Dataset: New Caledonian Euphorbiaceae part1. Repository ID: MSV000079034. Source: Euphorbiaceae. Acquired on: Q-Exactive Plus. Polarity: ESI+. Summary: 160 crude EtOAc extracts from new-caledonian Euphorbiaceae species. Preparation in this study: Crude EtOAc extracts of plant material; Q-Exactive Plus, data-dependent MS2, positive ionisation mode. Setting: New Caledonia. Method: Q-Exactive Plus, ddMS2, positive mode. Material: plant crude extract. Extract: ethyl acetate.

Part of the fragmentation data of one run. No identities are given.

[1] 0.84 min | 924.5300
"m/z","rel_int"
"523.2125","40"
"551.2056","1000"
"552.2086","527"
"553.2122","61"
"569.2158","54"
"585.2088","40"
"586.2131","49"
"595.1947","213"
"596.1971","125"
"601.2441","50"
"645.2338","54"

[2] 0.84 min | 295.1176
"m/z","rel_int"
"109.0650","306"
"121.0650","119"
"137.0597","436"
"149.0961","879"
"157.1013","143"
"159.0804","147"
"161.0961","178"
"163.1119","118"
"173.0964","138"
"175.1119","216"
"177.0910","259"
"179.1063","120"
"185.0961","216"
"187.0755","268"
"187.1118","127"
"191.1069","173"
"201.0907","198"
"203.1067","277"
"207.1015","128"
"231.1020","172"
"249.1124","133"
"295.1176","1000"

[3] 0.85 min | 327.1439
"m/z","rel_int"
"139.0755","400"
"149.0962","517"
"151.1116","372"
"163.1118","322"
"165.0908","417"
"175.1116","222"
"177.0546","290"
"177.0911","447"
"179.1067","947"
"180.1141","489"
"181.1222","278"
"185.0964","231"
"187.1118","262"
"191.0704","786"
"191.1068","1000"
"203.1069","314"
"207.1014","357"
"219.1016","971"
"233.1175","419"
"295.1181","584"
"309.1320","221"
"327.1441","592"

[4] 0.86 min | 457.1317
"m/z","rel_int"
"127.0373","11"
"147.0439","11"
"162.0288","50"
"175.1144","8"
"187.0740","11"
"190.9634","9"
"216.9955","11"
"232.9890","13"
"235.0053","48"
"247.0047","13"
"247.0414","16"
"251.0008","10"
"317.0846","141"
"325.0897","42"
"427.1220","10"
"457.1313","1000"

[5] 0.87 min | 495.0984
"m/z","rel_int"
"61.0113","232"
"79.0215","45"
"134.9563","122"
"150.9509","1000"
"164.9668","104"
"168.9616","512"
"178.9467","110"
"182.9771","191"
"187.0754","104"
"191.9536","51"
"192.9617","629"
"204.9615","50"
"235.0048","187"
"244.9930","104"
"247.0055","55"
"249.0210","46"
"263.0002","93"
"265.0165","47"
"272.9869","151"
"279.0298","47"
"351.0522","202"
"381.0627","137"

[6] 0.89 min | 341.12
"m/z","rel_int"
"61.0112","141"
"79.0216","79"
"134.9562","174"
"150.9509","316"
"152.9668","75"
"168.9617","120"
"178.9459","116"
"196.9567","179"
"205.0470","1000"
"208.8834","181"
"218.8679","45"
"224.8970","183"
"226.8930","270"
"266.0758","399"
"268.8853","103"
"308.8995","106"
"341.1202","597"

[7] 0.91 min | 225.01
"m/z","rel_int"
"55.9351","94"
"61.0113","209"
"62.0191","1000"
"64.0149","95"
"71.9299","161"
"72.9376","93"
"90.9481","126"
"105.9172","54"
"118.9251","58"
"134.9562","56"
"136.9357","51"
"137.0116","216"
"146.9959","115"
"150.9511","81"
"151.9592","53"
"155.0222","94"
"165.0065","755"
"166.0076","103"
"178.9455","58"
"179.9548","63"
"183.0173","112"
"196.9562","42"

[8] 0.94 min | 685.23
"m/z","rel_int"
"353.1207","1000"
"354.1240","641"
"355.0977","109"
"355.1288","92"

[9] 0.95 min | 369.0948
"m/z","rel_int"
"68.0253","156"
"79.0218","323"
"145.1012","173"
"294.8098","188"
"369.0924","1000"

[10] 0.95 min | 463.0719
"m/z","rel_int"
"95.0495","77"
"150.9511","564"
"168.9619","126"
"191.9535","112"
"192.9613","243"
"196.9895","110"
"247.0416","105"
"252.9793","87"
"261.0215","83"
"263.0009","110"
"290.9953","349"
"291.0304","77"
"305.0464","127"
"309.0062","96"
"319.0256","80"
"349.0356","166"
"367.0472","1000"
"368.0500","151"
"385.0585","235"
"403.0686","672"
"404.0716","117"
"463.0710","549"

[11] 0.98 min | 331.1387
"m/z","rel_int"
"69.0704","257"
"95.0494","628"
"97.0651","633"
"113.0599","285"
"123.0442","1000"
"125.0597","293"
"127.0755","605"
"135.0804","478"
"139.0388","198"
"141.0543","320"
"149.0958","240"
"151.0388","505"
"153.0543","505"
"171.0656","322"
"177.0907","275"
"185.0957","336"
"187.0601","965"
"203.1064","282"
"207.1011","219"
"213.0905","245"
"231.1012","514"
"259.0953","268"

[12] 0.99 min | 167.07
"m/z","rel_int"
"61.0113","65"
"62.9905","44"
"71.9298","29"
"72.9375","27"
"78.0139","78"
"79.0217","151"
"90.9481","48"
"106.0415","20"
"114.9864","21"
"116.9094","49"
"123.0441","74"
"124.0522","37"
"134.9197","284"
"139.0002","21"
"141.0156","23"
"142.9668","44"
"143.9669","28"
"150.9508","40"
"152.0464","37"
"152.9302","96"
"157.0108","153"
"167.0701","1000"

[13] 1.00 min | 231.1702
"m/z","rel_int"
"55.0549","47"
"85.9800","146"
"101.0601","44"
"114.0915","1000"
"115.0949","52"
"131.1178","208"
"213.1596","116"
"214.1437","61"

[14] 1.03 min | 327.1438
"m/z","rel_int"
"139.0754","538"
"145.1012","416"
"149.0960","655"
"157.1011","437"
"159.1168","419"
"161.0957","431"
"163.1117","334"
"173.0957","478"
"175.1117","700"
"177.0908","478"
"179.1067","480"
"181.1221","334"
"185.0962","506"
"187.1121","381"
"189.0906","391"
"191.0701","762"
"191.1066","707"
"203.1064","742"
"213.0909","367"
"219.1016","1000"
"231.1016","570"
"233.1163","526"

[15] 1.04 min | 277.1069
"m/z","rel_int"
"105.0701","491"
"119.0857","290"
"129.0699","281"
"131.0857","388"
"133.1012","396"
"142.0778","322"
"143.0858","245"
"145.0648","360"
"145.1011","771"
"147.0804","538"
"157.1011","579"
"159.0804","509"
"159.1169","429"
"161.0959","542"
"169.1011","422"
"173.0959","467"
"175.1115","342"
"185.0960","1000"
"187.1117","367"
"201.0907","273"
"203.1065","343"
"213.0909","400"

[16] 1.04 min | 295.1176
"m/z","rel_int"
"95.0496","525"
"105.0701","422"
"121.0649","569"
"123.0806","425"
"135.0804","421"
"145.1012","638"
"149.0962","932"
"157.1011","749"
"159.0803","431"
"159.1167","557"
"161.0958","550"
"173.0961","854"
"175.1116","1000"
"185.0961","834"
"187.1116","461"
"191.1067","476"
"201.0910","469"
"203.1067","967"
"213.0911","474"
"231.1018","548"
"234.9883","725"
"295.1177","583"

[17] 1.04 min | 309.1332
"m/z","rel_int"
"137.0600","240"
"145.0648","410"
"145.1014","462"
"147.0803","258"
"157.1012","502"
"159.0806","387"
"159.1168","552"
"161.0962","423"
"169.1011","267"
"171.0804","251"
"173.0595","403"
"173.0959","278"
"175.1118","619"
"177.0907","243"
"185.0961","887"
"187.1118","631"
"189.0911","482"
"203.1065","732"
"213.0910","1000"
"215.1069","339"
"231.1015","875"
"309.1327","232"

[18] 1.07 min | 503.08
"m/z","rel_int"
"63.9422","127"
"137.0597","377"
"158.9737","182"
"186.9690","106"
"198.9689","272"
"208.9894","158"
"216.9792","394"
"225.9918","103"
"226.9998","312"
"234.9895","1000"
"244.0028","94"
"249.9918","151"
"251.0000","176"
"263.0003","127"
"268.0024","170"
"269.0106","156"
"281.0104","114"
"304.0026","202"
"305.0092","185"
"319.0108","85"
"370.0348","252"
"371.0405","207"

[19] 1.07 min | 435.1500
"m/z","rel_int"
"69.0340","90"
"81.0341","41"
"85.0289","236"
"87.0445","61"
"97.0288","124"
"127.0391","55"
"137.0594","85"
"141.0546","215"
"153.0545","325"
"165.0546","883"
"166.0580","68"
"177.0547","203"
"179.0701","73"
"183.0652","1000"
"184.0687","64"
"189.0542","58"
"191.0703","91"
"207.0651","221"
"219.0651","377"
"231.0651","48"
"237.0756","123"

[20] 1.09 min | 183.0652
"m/z","rel_int"
"63.9389","49"
"68.9976","59"
"81.0340","90"
"83.0496","91"
"85.0288","320"
"95.0495","53"
"97.0652","41"
"105.0336","49"
"107.0494","64"
"109.0650","101"
"123.0441","105"
"137.0596","1000"
"138.0630","61"
"151.0387","130"
"153.0544","70"
"155.9745","74"
"165.0545","936"
"166.0577","65"
"183.0650","885"

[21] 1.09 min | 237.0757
"m/z","rel_int"
"55.0186","226"
"81.0340","262"
"85.0288","42"
"97.0287","61"
"137.0597","93"
"141.0545","114"
"151.0753","89"
"153.0547","76"
"163.0387","43"
"163.0753","188"
"165.0545","123"
"176.0465","55"
"177.0545","1000"
"178.0579","92"
"179.0701","157"
"190.0623","139"
"191.0701","305"
"192.9621","59"
"207.0653","55"
"219.0182","42"
"219.0650","344"
"220.0683","54"

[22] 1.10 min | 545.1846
"m/z","rel_int"
"65.0600","15"
"275.0740","24"
"317.0842","17"
"335.0945","81"
"413.1419","230"
"414.1459","41"
"545.1844","1000"

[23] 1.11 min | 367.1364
"m/z","rel_int"
"58.0286","16"
"72.9268","19"
"75.9131","16"
"155.0312","29"
"202.9882","19"
"233.0785","27"
"349.1269","45"
"367.1361","1000"

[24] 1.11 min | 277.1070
"m/z","rel_int"
"64.9355","66"
"69.0341","77"
"79.0217","76"
"128.0619","67"
"141.0545","154"
"143.0853","101"
"145.1014","95"
"157.1010","65"
"159.0801","64"
"173.0599","76"
"173.0960","237"
"183.0799","115"
"185.0596","98"
"185.0960","115"
"187.0753","1000"
"188.0785","91"
"189.0913","107"
"201.0909","570"
"203.1064","65"
"213.0906","89"
"219.1015","73"
"231.1014","70"

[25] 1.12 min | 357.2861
"m/z","rel_int"
"96.0811","141"
"113.1075","55"
"114.0915","952"
"131.1178","321"
"209.1647","228"
"226.1914","86"
"227.1751","1000"
"228.1787","94"
"244.2018","551"
"245.2052","51"
"322.2485","108"
"339.2752","135"
"340.2585","330"
"341.2633","48"
"357.2858","500"

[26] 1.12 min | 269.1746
"m/z","rel_int"
"62.0191","724"
"63.0268","338"
"64.0646","600"
"79.0218","374"
"81.0703","470"
"93.0702","1000"
"95.0493","571"
"95.0859","929"
"105.0701","692"
"107.0857","727"
"109.0650","306"
"119.0856","462"
"121.1014","278"
"131.0857","466"
"133.1011","651"
"135.1168","372"
"145.1012","575"
"146.9460","404"
"159.1166","278"
"187.1485","275"
"233.1533","486"
"269.1753","385"

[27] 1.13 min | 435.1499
"m/z","rel_int"
"69.0341","49"
"85.0288","250"
"91.0393","43"
"97.0287","165"
"137.0596","157"
"141.0544","236"
"149.0232","140"
"153.0542","354"
"165.0546","1000"
"177.0543","175"
"179.0708","54"
"183.0651","958"
"189.0539","46"
"191.0695","53"
"207.0651","179"
"219.0649","393"
"231.0648","52"
"237.0753","70"

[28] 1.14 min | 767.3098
"m/z","rel_int"
"369.1515","168"
"421.1465","1000"
"422.1499","131"

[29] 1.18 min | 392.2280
"m/z","rel_int"
"57.0706","120"
"71.0861","130"
"149.0233","1000"
"150.0267","100"
"177.0545","64"
"189.0909","50"
"191.0700","86"
"201.0907","64"
"219.1017","47"
"233.1175","71"

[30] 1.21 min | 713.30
"m/z","rel_int"
"367.1364","619"
"368.1384","109"
"369.1516","1000"
"370.1549","90"

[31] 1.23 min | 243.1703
"m/z","rel_int"
"85.0652","376"
"113.0599","290"
"114.0915","1000"
"115.0948","54"
"131.1178","139"

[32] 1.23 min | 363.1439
"m/z","rel_int"
"133.1009","274"
"137.0595","245"
"145.1010","267"
"147.0801","244"
"149.0962","1000"
"157.1009","231"
"159.0805","476"
"161.0959","430"
"175.0757","288"
"185.0961","314"
"187.0755","498"
"187.1112","310"
"213.0914","540"
"213.1272","250"
"215.1065","269"
"225.1267","245"
"227.1420","302"
"237.1270","240"
"253.1223","291"
"255.1381","476"
"260.1408","389"
"281.1159","276"

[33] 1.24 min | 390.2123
"m/z","rel_int"
"57.0707","100"
"71.0859","138"
"149.0233","1000"
"185.0961","56"
"189.0909","54"
"203.1056","55"
"213.0909","104"
"231.1013","96"

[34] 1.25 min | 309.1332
"m/z","rel_int"
"59.0498","251"
"117.0701","267"
"137.0595","258"
"145.0647","401"
"145.1011","430"
"157.1010","593"
"159.0806","288"
"159.1167","426"
"161.0959","326"
"169.1009","325"
"171.0799","236"
"173.0597","556"
"173.0959","252"
"175.1118","588"
"185.0960","724"
"187.1116","667"
"189.0909","423"
"191.0703","265"
"203.1065","740"
"213.0910","953"
"215.1061","406"
"231.1012","1000"

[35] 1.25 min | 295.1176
"m/z","rel_int"
"105.0702","151"
"109.0649","152"
"133.1012","270"
"147.1168","270"
"149.0960","1000"
"157.1010","173"
"159.1168","184"
"161.0958","282"
"163.1115","287"
"175.1116","437"
"177.0904","172"
"185.0959","245"
"187.1117","212"
"189.0909","208"
"191.1062","170"
"203.1066","512"
"205.1225","162"
"221.1171","234"
"231.1010","265"
"234.9881","232"
"249.1117","227"
"295.1175","497"

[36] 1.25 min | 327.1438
"m/z","rel_int"
"137.0598","303"
"145.1009","338"
"149.0961","297"
"157.1014","590"
"159.0802","365"
"159.1167","442"
"161.0961","364"
"169.1004","432"
"173.0960","380"
"175.1115","555"
"185.0960","1000"
"187.1117","581"
"189.0907","365"
"191.1065","422"
"203.1069","822"
"205.0857","280"
"213.0912","895"
"215.1059","457"
"217.1218","332"
"231.1015","762"
"241.0856","298"
"249.1119","301"

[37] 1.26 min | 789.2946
"m/z","rel_int"
"367.1359","133"
"415.1370","140"
"427.1372","103"
"445.1471","1000"
"446.1502","128"

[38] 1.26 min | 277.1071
"m/z","rel_int"
"95.0497","365"
"121.0646","354"
"131.0858","327"
"143.0853","402"
"145.0643","413"
"145.1010","345"
"151.0392","427"
"157.1012","528"
"159.0804","1000"
"159.1166","570"
"161.0961","711"
"169.1012","329"
"173.0956","345"
"174.1047","351"
"175.1115","545"
"185.0963","879"
"187.1119","647"
"189.0904","475"
"203.1067","607"
"205.1224","450"
"213.0910","664"
"231.1013","877"

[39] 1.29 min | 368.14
"m/z","rel_int"
"263.0883","20"
"349.1265","38"
"350.1281","13"
"368.1398","1000"

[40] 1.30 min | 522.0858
"m/z","rel_int"
"55.9349","287"
"147.0442","489"
"150.9511","283"
"165.9718","214"
"178.9462","205"
"179.9868","337"
"191.9542","205"
"194.0030","327"
"196.9565","200"
"197.9973","210"
"206.0024","214"
"207.9816","276"
"219.9818","452"
"221.9970","265"
"225.9925","251"
"233.9972","1000"
"237.9925","276"
"249.9924","367"
"252.0079","664"
"261.9926","510"
"268.0028","441"
"295.9976","207"

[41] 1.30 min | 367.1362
"m/z","rel_int"
"55.9757","17"
"62.0544","22"
"70.1040","18"
"141.0811","21"
"367.1364","1000"

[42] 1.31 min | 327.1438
"m/z","rel_int"
"135.0805","211"
"139.0753","452"
"149.0961","431"
"163.1119","192"
"165.0912","192"
"175.1121","250"
"177.0547","319"
"177.0909","468"
"179.1067","516"
"181.1227","327"
"185.0970","178"
"187.1121","180"
"191.0702","613"
"191.1066","585"
"193.1227","206"
"203.1069","258"
"205.0863","178"
"213.0910","197"
"217.1213","236"
"219.1018","1000"
"231.1022","200"
"233.1171","440"

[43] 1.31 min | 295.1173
"m/z","rel_int"
"95.0497","281"
"115.0391","288"
"121.0650","416"
"123.0806","275"
"135.0803","457"
"145.1010","328"
"149.0962","1000"
"157.1013","331"
"159.0805","362"
"159.1167","300"
"161.0964","360"
"173.0962","439"
"175.1118","695"
"185.0961","428"
"189.0912","259"
"191.1068","330"
"201.0909","363"
"203.1064","558"
"213.0903","262"
"219.1016","231"
"231.1020","397"
"295.1172","293"

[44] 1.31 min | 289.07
"m/z","rel_int"
"123.0443","1000"
"124.0471","47"
"139.0390","325"
"151.0390","62"
"159.0443","42"
"163.0390","406"
"187.0392","47"
"205.0497","77"
"245.0443","110"

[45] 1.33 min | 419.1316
"m/z","rel_int"
"139.0397","24"
"162.0755","25"
"175.0364","28"
"252.9816","94"
"281.9846","215"
"342.0061","31"
"375.1430","33"
"401.1178","33"
"419.1308","1000"

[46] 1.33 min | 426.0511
"m/z","rel_int"
"139.0389","163"
"161.0593","99"
"163.0390","602"
"223.9764","408"
"229.0496","303"
"237.9558","488"
"238.9587","58"
"241.0484","96"
"241.9874","306"
"243.0653","89"
"246.9926","1000"
"247.0601","219"
"247.9952","124"
"259.0602","469"
"265.0011","91"
"271.0616","113"
"289.0707","286"
"314.9948","216"
"316.0021","101"
"334.0124","75"
"343.9978","904"
"345.0009","103"

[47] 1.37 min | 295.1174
"m/z","rel_int"
"95.0495","345"
"109.0650","360"
"123.0445","273"
"137.0597","472"
"147.0806","250"
"149.0961","723"
"157.1012","382"
"159.1167","297"
"161.0964","293"
"163.0751","244"
"165.0910","387"
"175.1116","764"
"177.0910","287"
"185.0959","544"
"187.1112","275"
"189.0907","282"
"191.1062","275"
"203.1067","1000"
"213.0915","232"
"231.1014","744"
"249.1118","239"
"295.1179","720"

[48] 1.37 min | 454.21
"m/z","rel_int"
"203.0524","1000"
"204.0564","104"
"454.2124","71"

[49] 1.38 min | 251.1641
"m/z","rel_int"
"71.0496","323"
"81.0702","234"
"91.0579","274"
"95.0856","293"
"99.0442","303"
"105.0700","227"
"107.0857","515"
"119.0856","335"
"121.1012","442"
"123.0805","1000"
"145.1008","704"
"151.1119","354"
"161.0957","239"
"163.1115","563"
"187.1481","317"
"191.0696","370"
"192.0777","634"
"205.1583","218"
"220.0722","260"
"223.0964","247"
"233.1532","586"
"251.1642","214"

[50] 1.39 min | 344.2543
"m/z","rel_int"
"96.0810","68"
"114.0915","1000"
"115.0949","44"
"131.1179","186"
"227.1752","349"
"228.1592","116"
"244.2016","130"
"326.2436","155"
"327.2257","112"

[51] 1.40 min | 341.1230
"m/z","rel_int"
"137.0596","243"
"139.0389","846"
"139.0752","586"
"161.0961","267"
"173.0961","250"
"175.0753","321"
"179.1065","879"
"180.1138","206"
"181.1221","450"
"189.0908","655"
"191.1063","354"
"201.0909","295"
"203.1064","276"
"207.1015","429"
"217.0858","1000"
"218.0919","219"
"219.1010","280"
"221.1172","244"
"231.1015","409"
"233.1170","426"
"235.0963","208"
"341.1234","258"

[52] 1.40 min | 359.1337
"m/z","rel_int"
"109.0651","308"
"139.0389","500"
"139.0753","273"
"147.0441","349"
"149.0599","258"
"159.0443","221"
"161.0598","268"
"161.0962","256"
"175.0752","239"
"177.0550","299"
"179.1067","353"
"181.1223","238"
"189.0908","459"
"201.0911","279"
"207.1012","396"
"217.0859","770"
"219.1015","262"
"235.0965","226"
"245.0806","285"
"263.0911","317"
"281.1016","314"
"341.1228","1000"

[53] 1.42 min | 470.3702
"m/z","rel_int"
"96.0811","213"
"113.1074","68"
"114.0915","1000"
"115.0950","48"
"131.1180","193"
"209.1647","448"
"226.1911","214"
"227.1752","888"
"228.1595","112"
"228.1792","69"
"244.2018","466"
"322.2486","344"
"323.2544","54"
"339.2754","132"
"340.2585","398"
"341.2667","60"
"357.2859","514"
"358.2889","82"
"435.3354","58"
"452.3596","174"
"453.3432","261"
"470.3701","517"

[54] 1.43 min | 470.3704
"m/z","rel_int"
"96.0811","225"
"113.1074","86"
"114.0915","1000"
"115.0950","106"
"131.1177","210"
"209.1648","396"
"210.1680","81"
"226.1912","158"
"227.1752","754"
"228.1789","203"
"244.2018","371"
"245.2050","126"
"322.2485","225"
"323.2528","133"
"340.2577","310"
"341.2641","125"
"357.2858","401"
"358.2888","174"
"452.3586","129"
"453.3458","182"
"454.3465","118"
"470.3693","291"

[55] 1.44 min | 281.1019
"m/z","rel_int"
"55.0186","145"
"81.0340","1000"
"166.0623","96"
"176.0833","113"
"178.0624","129"
"181.0857","138"
"191.0701","341"
"192.0779","204"
"195.1016","126"
"204.0780","362"
"205.0497","126"
"206.0571","154"
"207.1012","118"
"209.0806","111"
"219.0652","184"
"220.0728","280"
"221.0806","713"
"234.0886","248"
"235.0957","280"
"248.0674","117"
"250.0836","100"
"263.0913","336"

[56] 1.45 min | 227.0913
"m/z","rel_int"
"109.0651","77"
"135.0441","99"
"137.0598","109"
"139.0753","223"
"151.0755","58"
"152.0468","108"
"155.0702","79"
"163.0389","84"
"166.0624","236"
"167.0702","1000"
"168.0735","90"
"178.0624","817"
"179.0664","74"
"181.0859","244"
"183.0654","86"
"195.0653","163"
"196.0726","57"
"209.0808","325"
"210.0837","40"
"227.0909","49"

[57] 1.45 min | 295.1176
"m/z","rel_int"
"105.0702","81"
"121.0651","100"
"135.0806","105"
"139.0753","390"
"145.1011","89"
"147.0804","72"
"151.1117","848"
"161.0960","124"
"163.0753","94"
"165.0546","1000"
"165.0908","124"
"173.0959","72"
"175.0755","108"
"175.1118","117"
"179.0705","105"
"179.1066","199"
"181.1223","214"
"189.0911","247"
"203.1064","103"
"207.1015","692"
"221.1172","226"
"295.1175","315"

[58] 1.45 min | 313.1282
"m/z","rel_int"
"135.0806","294"
"145.1011","620"
"149.0598","258"
"149.0961","378"
"161.0960","353"
"163.0753","697"
"163.1116","518"
"173.0961","732"
"175.0753","274"
"177.0546","368"
"177.0909","290"
"179.1065","459"
"180.1144","604"
"189.0911","651"
"191.0705","286"
"191.1065","830"
"199.0755","246"
"203.1065","268"
"205.1222","269"
"207.1016","379"
"217.0860","529"
"219.1016","1000"

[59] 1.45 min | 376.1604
"m/z","rel_int"
"109.0651","153"
"137.0597","239"
"145.0496","840"
"149.0962","109"
"151.1119","129"
"155.0703","604"
"163.0755","121"
"165.0547","139"
"175.0752","161"
"179.1067","119"
"181.1225","124"
"189.0914","171"
"191.1066","114"
"193.0859","142"
"207.1016","367"
"217.0862","236"
"221.1172","106"
"235.0965","193"
"249.1119","121"
"263.0914","245"
"295.1176","1000"
"296.1218","141"

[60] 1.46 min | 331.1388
"m/z","rel_int"
"109.0651","600"
"127.0390","211"
"133.1015","191"
"137.0598","423"
"145.0496","1000"
"147.0806","215"
"149.0962","251"
"151.1117","407"
"155.0702","459"
"161.0962","263"
"163.0753","283"
"165.0548","394"
"165.0910","248"
"175.0755","449"
"177.0911","214"
"179.1067","226"
"189.0908","424"
"193.0864","199"
"203.0699","232"
"207.1013","564"
"217.0861","375"
"295.1170","282"

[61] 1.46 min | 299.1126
"m/z","rel_int"
"81.0704","225"
"109.0651","745"
"111.0444","173"
"127.0393","269"
"127.0756","136"
"137.0597","583"
"145.0495","736"
"155.0703","500"
"178.0993","151"
"189.0911","182"
"192.0782","370"
"193.0856","131"
"194.0575","154"
"197.0808","252"
"217.0856","141"
"219.1017","175"
"220.0731","169"
"235.0967","319"
"236.0680","196"
"251.0914","165"
"263.0915","148"
"299.1128","1000"

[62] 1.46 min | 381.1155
"m/z","rel_int"
"287.0889","1000"
"288.0925","121"
"319.1154","318"
"320.1189","44"
"363.1055","46"
"381.1157","522"

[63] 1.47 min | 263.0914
"m/z","rel_int"
"81.0340","266"
"105.0703","93"
"119.0857","242"
"133.0650","121"
"137.0597","125"
"143.0858","81"
"145.1012","151"
"147.0804","386"
"148.0883","589"
"149.0967","119"
"161.0960","214"
"165.0907","69"
"171.0801","109"
"173.0960","107"
"175.0753","1000"
"176.0799","109"
"177.0909","89"
"189.0909","220"
"193.0858","249"
"199.0753","71"
"217.0859","137"
"263.0917","122"
